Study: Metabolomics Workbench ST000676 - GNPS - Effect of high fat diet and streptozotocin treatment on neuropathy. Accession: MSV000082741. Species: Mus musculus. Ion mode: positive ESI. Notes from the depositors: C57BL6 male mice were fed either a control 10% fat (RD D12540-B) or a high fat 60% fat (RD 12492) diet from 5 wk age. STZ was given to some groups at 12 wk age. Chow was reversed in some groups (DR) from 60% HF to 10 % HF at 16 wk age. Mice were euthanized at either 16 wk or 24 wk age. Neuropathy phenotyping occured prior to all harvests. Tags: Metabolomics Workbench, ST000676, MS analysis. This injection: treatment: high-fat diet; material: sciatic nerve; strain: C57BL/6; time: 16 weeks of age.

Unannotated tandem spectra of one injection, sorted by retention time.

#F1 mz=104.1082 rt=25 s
58.0680 20
59.0760 2
60.0837 32
104.1077 100

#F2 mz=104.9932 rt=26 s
51.0255 3
58.0682 4
59.0734 6
60.0822 6
61.0863 10
64.0181 77
77.0422 6
104.9922 100

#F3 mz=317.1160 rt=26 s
136.9403 100
218.9430 53
234.9170 23
317.1151 100

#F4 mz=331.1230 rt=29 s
91.0532 5
98.9840 4
104.9923 90
149.0241 9
150.0246 7
166.9503 4
206.0873 4
249.0472 9
271.1017 100
278.2220 6
296.2303 13
314.1524 11
314.1683 3
314.2480 5

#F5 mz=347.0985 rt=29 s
120.9657 100
220.9735 4
255.1161 4
265.1168 4
265.1408 3
283.1105 5
287.0771 92
302.9717 8
315.1267 6
347.0975 88

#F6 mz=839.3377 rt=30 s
425.1364 50
453.1677 100
839.3403 19

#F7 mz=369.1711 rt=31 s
81.0737 2
105.0701 21
137.0548 2
159.0799 1
185.0968 2
189.0808 2
249.1165 3
287.0562 1
287.1227 14
287.1661 3
295.1661 2
297.1360 2
301.1411 5
309.1244 2
309.1405 2
337.1163 3
351.2074 2
369.1699 100

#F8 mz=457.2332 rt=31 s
71.0618 41
119.0846 7
135.0858 1
144.9291 3
250.9879 4
396.9437 2
397.1090 2
440.2105 15
440.2377 1
457.2338 100

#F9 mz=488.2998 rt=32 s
74.0977 12
100.1132 1
101.1087 2
102.1277 21
119.0833 1
369.0715 1
387.1861 1
415.2098 2
429.0960 1
488.2987 100

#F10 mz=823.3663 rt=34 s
409.1620 27
437.1933 100
823.3664 32

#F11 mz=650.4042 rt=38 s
119.0850 4
219.1733 46
415.2124 13
437.1943 1
650.3993 100

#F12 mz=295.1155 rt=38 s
79.0543 4
97.0299 6
105.0688 9
107.0871 4
127.0381 5
133.0641 100
145.0461 5
149.0210 7
151.0744 5
161.0914 5
231.2074 4
249.2169 6
259.2014 4
277.1068 8
277.2131 35

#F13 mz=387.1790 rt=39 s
105.0703 64
119.0488 2
121.0651 12
133.0629 2
147.0659 3
175.0144 9
267.1211 5
275.0681 3
281.1046 3
331.1303 31
369.1751 2
387.1840 100

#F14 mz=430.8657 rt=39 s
107.0920 4
116.0586 4
119.0861 10
133.0652 100
151.0750 6
279.1247 18
280.1260 7
297.1350 88
329.0028 11
396.1949 4
413.1816 3
413.2017 6
414.1954 14
415.2031 11
415.2232 11

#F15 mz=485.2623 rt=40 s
71.0621 36
133.0855 2
239.1474 2
283.1625 2
284.1778 3
425.1303 3
450.3516 6
468.3654 3
483.7215 1
485.2660 100

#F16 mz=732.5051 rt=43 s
318.2997 100
453.1655 8
454.1692 11

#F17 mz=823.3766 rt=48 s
409.1730 19
437.1937 100
823.3787 54

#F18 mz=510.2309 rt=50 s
331.1301 17
377.0903 9
387.1933 13
395.1025 21
433.1530 14
451.1639 83
493.2117 100

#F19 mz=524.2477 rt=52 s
331.1306 9
377.0920 5
387.1909 8
395.1013 15
433.1537 7
451.1644 100
507.2288 8

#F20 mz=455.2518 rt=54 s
59.0625 25
395.2060 1
455.2520 100

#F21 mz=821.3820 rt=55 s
407.1822 83
437.1932 100
453.1685 4
479.2439 4
821.3851 54

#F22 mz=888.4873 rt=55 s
119.0851 13
261.1126 23
263.1283 28
319.1600 3
397.1991 13
415.2097 19
432.2364 5
439.2476 88
456.2763 6
457.2539 18
473.2642 7
474.2836 100
703.6588 5
888.4870 75

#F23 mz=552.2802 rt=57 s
274.2714 5
331.1289 12
377.0809 4
387.1942 8
387.2227 3
395.0934 4
395.1104 8
433.1470 5
433.1646 3
451.1641 75
496.2175 5
496.2394 3
552.2833 100

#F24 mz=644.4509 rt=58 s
230.2476 100
365.1392 7
366.1372 10
644.4515 75

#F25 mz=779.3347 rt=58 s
365.1351 60
437.1939 100
606.5648 3
779.3435 39

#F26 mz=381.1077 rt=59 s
102.1280 10
103.1313 5
119.0834 1
149.0218 2
151.0943 1
172.9408 1
185.0942 1
214.8688 1
214.9920 1
239.1366 1
260.9495 1
321.1289 1
321.1576 1
322.8229 1
336.9237 1
363.2820 1
364.2925 1
381.1093 100

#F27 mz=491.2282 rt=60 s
59.0622 16
119.0870 1
283.0908 1
409.1598 1
431.2145 1
432.2071 1
446.2007 1
456.2562 1
491.2308 100

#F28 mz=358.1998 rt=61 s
59.0647 10
91.0573 5
149.0222 13
161.0998 3
205.0871 8
256.9633 24
281.2192 3
285.1125 4
309.2106 7
309.2455 8
313.1436 22
323.1781 4
323.2581 4
341.0937 67
341.1890 4
341.2309 3
341.2746 4
358.2011 100

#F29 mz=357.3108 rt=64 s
58.8875 6
59.0630 100
88.1102 9
119.0827 10
176.9484 5
227.0429 12
228.0535 20
235.1469 6
256.9616 8
284.1138 48
297.1786 10
322.2511 12
340.1765 61
340.1958 23
340.3589 11
341.0827 10
341.0968 9
357.3114 98

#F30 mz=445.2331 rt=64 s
59.0639 20
119.0853 2
119.0972 1
167.1565 2
176.9368 1
207.0342 1
301.1322 2
324.9206 2
385.2304 4
386.2287 9
396.1718 1
396.1887 1
400.2133 1
400.2373 1
428.1995 2
428.2180 9
428.2983 1
445.2388 100

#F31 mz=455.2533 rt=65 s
59.0631 24
119.0855 1
282.2731 1
283.2773 2
314.2470 1
397.1950 1
420.3364 1
437.3657 1
455.2501 100

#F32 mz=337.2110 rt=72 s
59.0630 85
133.0656 11
159.1129 6
187.1089 6
216.9485 4
279.0900 5
337.2126 100

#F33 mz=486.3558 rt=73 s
71.0628 2
88.1119 37
102.1301 1
119.0887 1
173.1298 3
299.1564 1
317.1724 2
321.0472 1
335.1923 2
399.2270 2
399.2464 4
427.2277 1
441.2213 7
451.3307 1
469.2631 2
469.3586 4
486.3535 100

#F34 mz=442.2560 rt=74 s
85.0292 12
88.1126 3
119.0847 14
133.0646 6
135.0792 5
144.1033 4
145.0542 4
207.1014 6
263.1280 26
291.1491 4
383.2766 4
397.2018 100
425.3372 5
442.2607 64

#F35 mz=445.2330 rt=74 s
59.0629 16
119.0850 1
133.0928 2
165.0886 1
199.0689 4
234.1957 1
300.1596 1
316.1853 4
384.9398 2
400.2063 3
400.2534 14
404.2104 1
427.2952 2
428.2197 4
428.2431 1
428.3041 12
445.2341 100

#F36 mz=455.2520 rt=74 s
59.0624 39
119.0859 7
133.0653 3
314.2344 2
395.1571 1
397.2009 1
455.2538 100

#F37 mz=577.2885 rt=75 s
59.0632 7
177.1012 1
272.2421 1
351.1802 2
419.1860 3
454.9153 2
455.2074 1
472.1795 1
515.1440 2
517.1643 2
533.2346 2
559.9474 1
560.3717 1
577.2874 100

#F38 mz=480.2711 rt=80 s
223.0649 3
280.2538 5
337.2665 4
338.2772 4
339.2518 100
420.1815 6
480.2761 88

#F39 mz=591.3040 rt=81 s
59.0623 5
133.0863 1
165.0864 1
221.1487 1
291.2260 1
292.2302 2
336.2528 1
447.2653 1
448.2598 1
470.1611 1
531.2426 2
532.2375 2
532.2665 2
548.1768 1
555.1949 1
574.2357 2
574.3954 13
591.3052 100

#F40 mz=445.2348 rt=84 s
59.0623 23
119.0811 1
183.1216 1
215.1286 2
257.2611 1
301.1428 5
302.8395 2
325.1295 1
327.1986 2
340.9888 2
348.2992 2
348.3190 2
428.2402 5
445.2409 100

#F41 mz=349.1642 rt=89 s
71.0620 4
144.9286 2
161.0609 3
165.1327 3
267.1606 61
271.1557 4
271.9348 4
275.1071 4
285.1725 2
289.1584 16
296.9150 9
308.1912 17
314.2138 12
314.2720 4
314.9179 4
331.9569 4
332.2957 4
349.1672 100

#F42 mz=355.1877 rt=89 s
59.0622 12
104.9957 6
119.0855 21
133.0634 12
149.0189 19
151.0701 9
157.1028 10
159.1199 54
199.0793 15
205.1250 37
221.1189 25
253.1743 6
273.1799 100
279.1720 21
291.2309 6
323.2680 6
338.1815 11
355.1849 76

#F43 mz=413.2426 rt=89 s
59.0624 100
85.0263 16
119.0877 28
133.0618 31
199.1092 9
235.1507 11
252.1902 18
263.1234 10
301.1388 36
312.2566 11
353.1548 14
353.2405 20
353.2774 12
354.2590 9
354.2683 14
372.2840 18
395.3395 24
396.3238 12

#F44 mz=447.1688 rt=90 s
223.0529 3
259.0148 5
267.1620 97
271.2096 5
279.1132 7
285.1776 8
327.1808 40
327.2082 12
335.0363 3
345.1871 5
345.2030 3
387.2081 4
387.2296 6
387.2517 10
387.2945 4
388.2505 7
391.1125 5
447.1708 100

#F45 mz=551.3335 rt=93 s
119.0863 24
120.0889 8
137.0699 24
273.1771 40
280.1309 9
301.1393 100
301.1699 9
309.1321 27
322.9566 12
337.2287 13
414.1937 35
469.1586 15
491.0267 8
507.1851 47
508.2498 51
534.2783 30
534.3017 35
534.3204 20

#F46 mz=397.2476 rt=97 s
59.0630 45
95.0472 2
107.0840 4
119.0275 6
119.0864 8
125.1089 3
133.0650 9
135.0820 6
207.0917 3
237.1049 3
247.1299 4
256.9663 4
261.2077 4
263.1325 7
295.1949 3
379.3124 5
379.3490 2
397.2483 100

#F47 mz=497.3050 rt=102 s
86.0972 3
104.1080 22
105.1109 6
124.9999 5
184.0732 100
185.0758 30
314.2768 7
479.3325 57
495.7620 4

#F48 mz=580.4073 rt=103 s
184.0726 28
301.1406 8
302.1452 7
504.3440 3
522.3538 100
580.4062 25

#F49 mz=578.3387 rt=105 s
88.1130 9
102.1277 3
119.0845 9
237.1631 4
297.1209 3
321.2075 3
435.1694 5
457.2009 64
475.2106 5
517.1598 4
518.2541 88
533.2890 12
561.2579 3
578.3401 100

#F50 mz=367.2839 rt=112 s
55.0565 1
69.0711 2
79.0611 2
81.0674 1
88.1129 30
89.1167 12
107.0884 2
109.1009 1
121.1019 1
133.0665 1
135.1142 1
265.2488 1
301.1507 1
322.3022 2
367.2820 100

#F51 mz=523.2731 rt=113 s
59.0625 6
104.1077 21
105.1098 5
125.0002 4
184.0728 100
185.0757 26
340.2935 5
505.3473 56
521.6945 5
523.2668 17

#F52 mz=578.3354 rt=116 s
88.1130 18
282.2769 9
300.2916 7
435.1688 6
457.2012 60
475.2170 2
491.2261 2
518.2545 63
533.2830 2
578.3350 100

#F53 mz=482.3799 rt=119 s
89.0604 13
104.1076 3
133.0859 22
177.1116 12
195.1210 3
239.1490 4
283.1752 100
341.2966 5
464.3045 3
465.3782 33

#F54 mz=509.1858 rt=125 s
88.1128 2
159.0817 2
223.0504 10
241.0630 2
271.2043 2
321.0232 4
323.0352 4
335.1838 2
367.2873 13
368.2891 52
379.0969 6
380.0965 4
397.0622 10
435.1551 2
446.3204 2
453.1235 37
492.2258 16
509.1854 100

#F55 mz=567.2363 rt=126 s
59.0631 12
507.2624 3
509.3918 2
526.2311 5
567.2395 100

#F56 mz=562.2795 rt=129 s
74.0982 4
441.2086 73
459.2150 4
502.2583 100
531.2692 6

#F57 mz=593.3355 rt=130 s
59.0622 3
119.0854 4
309.1338 2
436.1623 1
447.2054 1
447.2289 5
455.1277 5
455.1425 11
477.1139 9
477.1298 2
508.2642 8
508.2860 3
511.1962 42
531.2415 2
532.2765 2
534.2907 4
552.1483 3
593.3417 100

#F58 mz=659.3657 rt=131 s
87.0559 6
128.1178 2
129.1021 58
170.1290 2
460.2917 3
553.2562 8
599.2524 3
659.3713 100

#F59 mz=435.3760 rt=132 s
59.0618 17
83.0510 1
117.0095 2
135.0187 1
147.0200 3
147.1099 2
165.0289 5
183.0422 8
229.0020 14
323.0364 1
361.1672 1
375.2320 2
377.1373 2
377.1838 1
377.1981 2
377.2079 5
379.1001 7
435.3769 100

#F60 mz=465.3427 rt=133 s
155.0105 3
173.0189 3
292.3004 19
293.3038 100
310.3094 14
311.3148 68
391.2812 17
447.3074 69
463.8412 4

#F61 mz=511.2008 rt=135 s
86.0943 2
104.1070 5
105.1101 2
124.9969 2
184.0730 30
185.0759 7
258.1078 1
434.2725 1
455.1329 18
476.2316 1
492.3427 2
493.3482 14
511.1975 100

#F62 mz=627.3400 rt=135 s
59.0585 2
97.0764 33
139.1181 5
184.0755 2
301.1343 8
302.3062 6
349.2237 2
486.3031 2
510.3571 2
566.2447 1
567.2393 3
567.2645 2
569.3573 4
610.2488 3
610.2826 6
627.3448 100

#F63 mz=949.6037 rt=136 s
443.2516 13
486.2949 100
949.5976 100

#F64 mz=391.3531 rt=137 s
59.0630 15
71.0865 3
113.1321 3
149.0225 100
167.0317 17
279.1564 11
391.3542 44

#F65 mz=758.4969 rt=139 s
441.2085 49
459.2052 3
502.2573 100
758.4994 94

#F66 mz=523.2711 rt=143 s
59.0623 11
104.1084 1
184.0727 4
185.0758 1
207.1221 1
223.1465 1
235.1499 2
237.1973 1
265.9686 1
266.9635 1
331.1427 2
382.3050 1
403.2077 1
446.2831 1
505.3225 1
505.3444 1
521.6232 1
523.2715 100

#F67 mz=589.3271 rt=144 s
59.0626 13
311.2555 5
531.2741 1
587.4498 1
589.3268 100

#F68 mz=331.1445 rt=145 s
91.0563 5
98.9838 5
150.0255 5
205.1013 9
219.1174 4
220.1244 66
223.1414 6
225.0632 5
234.1398 4
235.1469 61
236.1186 8
237.1644 6
251.1393 9
281.1155 4
282.2597 3
314.1506 9
314.2807 4
331.1452 100

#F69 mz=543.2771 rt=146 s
59.0606 13
104.1099 7
133.0853 12
134.0913 4
177.1129 3
178.1186 6
179.1133 6
179.1303 3
328.2000 14
328.2309 6
329.2068 25
330.2069 15
395.1730 9
483.1887 7
506.3619 5
526.4166 5
526.4343 8
543.2764 100

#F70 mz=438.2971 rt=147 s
89.0582 9
133.0872 10
239.1462 53
262.0464 6
266.2825 17
284.2962 6
337.1973 15
377.1308 6
378.1347 15
378.1974 5
378.2142 6
420.2646 4
420.3746 3
421.2084 4
421.2849 6
421.3200 5
421.3481 23
438.2969 100

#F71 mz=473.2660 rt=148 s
59.0625 13
295.1973 1
301.1390 1
413.2698 1
473.2628 100

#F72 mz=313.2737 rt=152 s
91.0546 80
149.0239 100
205.0811 20
212.1397 4
220.1225 7
235.1462 10
281.2472 10

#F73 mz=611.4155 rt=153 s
59.0623 3
104.1153 1
184.0757 3
356.0815 5
401.9764 1
465.2419 3
506.3645 2
524.3706 30
526.2854 4
549.2749 2
553.2731 3
611.4113 100

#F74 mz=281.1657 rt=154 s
121.0244 4
123.0314 3
149.0223 59
150.0254 86
151.0275 100
205.0898 5
206.0876 6
207.0883 21
281.1632 19
